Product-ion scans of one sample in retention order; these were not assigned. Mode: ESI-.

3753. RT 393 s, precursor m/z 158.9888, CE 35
59.014 100 / 61.018 5

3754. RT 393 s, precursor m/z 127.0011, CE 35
51.547 6 / 52.395 7 / 59.014 100
71.333 6 / 74.755 6 / 80.470 7
93.327 7 / 93.414 8 / 96.386 7
111.413 7 / 114.913 8

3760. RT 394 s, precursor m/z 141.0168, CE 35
59.014 100

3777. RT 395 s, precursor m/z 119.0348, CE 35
59.014 100

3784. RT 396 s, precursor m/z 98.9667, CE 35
59.013 31 / 60.993 100 / 73.936 15
80.963 28 / 82.071 17

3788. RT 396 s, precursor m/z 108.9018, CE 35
76.094 98 / 76.705 89 / 79.581 85
88.093 100 / 89.635 86 / 95.088 89

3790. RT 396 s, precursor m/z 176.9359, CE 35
59.013 100 / 65.934 59 / 70.029 42
78.959 69 / 145.191 51

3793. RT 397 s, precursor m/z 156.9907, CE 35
59.014 100

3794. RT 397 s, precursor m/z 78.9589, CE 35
52.784 5 / 54.020 5 / 62.964 7
69.193 5 / 75.512 5 / 76.361 5
78.959 100

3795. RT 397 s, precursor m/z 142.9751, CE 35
59.014 100 / 78.959 5 / 80.916 3

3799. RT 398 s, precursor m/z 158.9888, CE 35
59.014 100 / 60.017 3 / 61.018 5

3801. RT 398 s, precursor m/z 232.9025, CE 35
59.013 22 / 78.959 72 / 96.969 100
139.149 5 / 154.947 7 / 161.060 7
218.044 6

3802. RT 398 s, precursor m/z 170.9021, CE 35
69.009 3 / 78.959 100 / 93.998 4
96.969 37 / 126.997 4 / 131.123 4

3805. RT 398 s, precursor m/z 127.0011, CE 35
59.014 100 / 62.042 8 / 63.753 8
64.478 7 / 68.632 8 / 73.224 7
112.440 7

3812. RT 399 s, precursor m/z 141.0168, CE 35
59.014 100

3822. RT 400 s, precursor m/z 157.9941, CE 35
59.014 100 / 60.017 32

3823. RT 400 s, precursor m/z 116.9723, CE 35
51.008 12 / 59.013 49 / 73.029 100
99.925 29

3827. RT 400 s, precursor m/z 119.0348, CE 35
59.014 100

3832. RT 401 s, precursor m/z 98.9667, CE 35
57.393 13 / 59.013 19 / 60.993 100
76.157 17 / 80.963 20 / 93.850 14

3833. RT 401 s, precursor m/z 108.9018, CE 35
59.123 76 / 70.463 100 / 73.574 86
76.002 78 / 96.442 78

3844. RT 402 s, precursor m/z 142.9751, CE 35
59.014 100 / 78.959 3 / 80.916 3

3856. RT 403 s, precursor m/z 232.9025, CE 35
59.013 48 / 78.959 78 / 94.925 13
96.969 100 / 146.055 11

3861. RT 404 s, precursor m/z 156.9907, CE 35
59.014 100

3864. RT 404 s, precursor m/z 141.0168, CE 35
59.014 100

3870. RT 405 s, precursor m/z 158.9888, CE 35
59.014 100 / 60.017 4 / 61.018 4

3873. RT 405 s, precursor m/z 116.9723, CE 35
59.013 61 / 73.029 100 / 99.925 29

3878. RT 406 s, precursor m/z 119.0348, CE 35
59.014 100

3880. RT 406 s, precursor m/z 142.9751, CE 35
59.014 100 / 80.916 3

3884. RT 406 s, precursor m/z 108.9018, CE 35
50.648 89 / 58.621 94 / 60.130 92
60.348 89 / 60.981 88 / 65.196 100
77.174 99 / 81.620 92 / 85.487 91
86.294 86

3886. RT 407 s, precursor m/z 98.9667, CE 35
59.013 34 / 60.993 100 / 78.959 16
80.963 19

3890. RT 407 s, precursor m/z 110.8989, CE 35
52.590 70 / 55.811 77 / 74.451 76
87.774 74 / 92.116 77 / 93.410 100
99.969 69 / 104.318 74

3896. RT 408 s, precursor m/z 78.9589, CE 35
53.662 10 / 55.571 10 / 78.959 100

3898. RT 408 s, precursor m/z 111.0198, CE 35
54.748 21 / 55.428 24 / 92.039 24
96.341 24 / 99.593 24 / 111.019 100

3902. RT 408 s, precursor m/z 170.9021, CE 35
78.959 100 / 96.969 32

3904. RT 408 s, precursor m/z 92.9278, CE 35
51.085 35 / 56.165 39 / 58.102 35
62.998 38 / 65.014 100 / 72.499 37

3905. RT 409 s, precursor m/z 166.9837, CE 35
58.935 35 / 64.925 36 / 78.959 48
120.942 50 / 138.952 84 / 148.973 74
166.983 100

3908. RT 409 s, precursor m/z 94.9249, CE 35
54.933 50 / 76.041 45 / 76.970 100
84.090 38

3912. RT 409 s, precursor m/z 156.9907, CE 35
59.014 100

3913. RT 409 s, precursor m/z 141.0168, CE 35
59.014 100

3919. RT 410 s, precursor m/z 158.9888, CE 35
59.014 100 / 61.018 5

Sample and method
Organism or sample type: Vibrio cholerae
Mass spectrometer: Thermo Fusion Orbitrap
Method: hilic neg
Strain: N16961 background
Material: bacterial cells
Sample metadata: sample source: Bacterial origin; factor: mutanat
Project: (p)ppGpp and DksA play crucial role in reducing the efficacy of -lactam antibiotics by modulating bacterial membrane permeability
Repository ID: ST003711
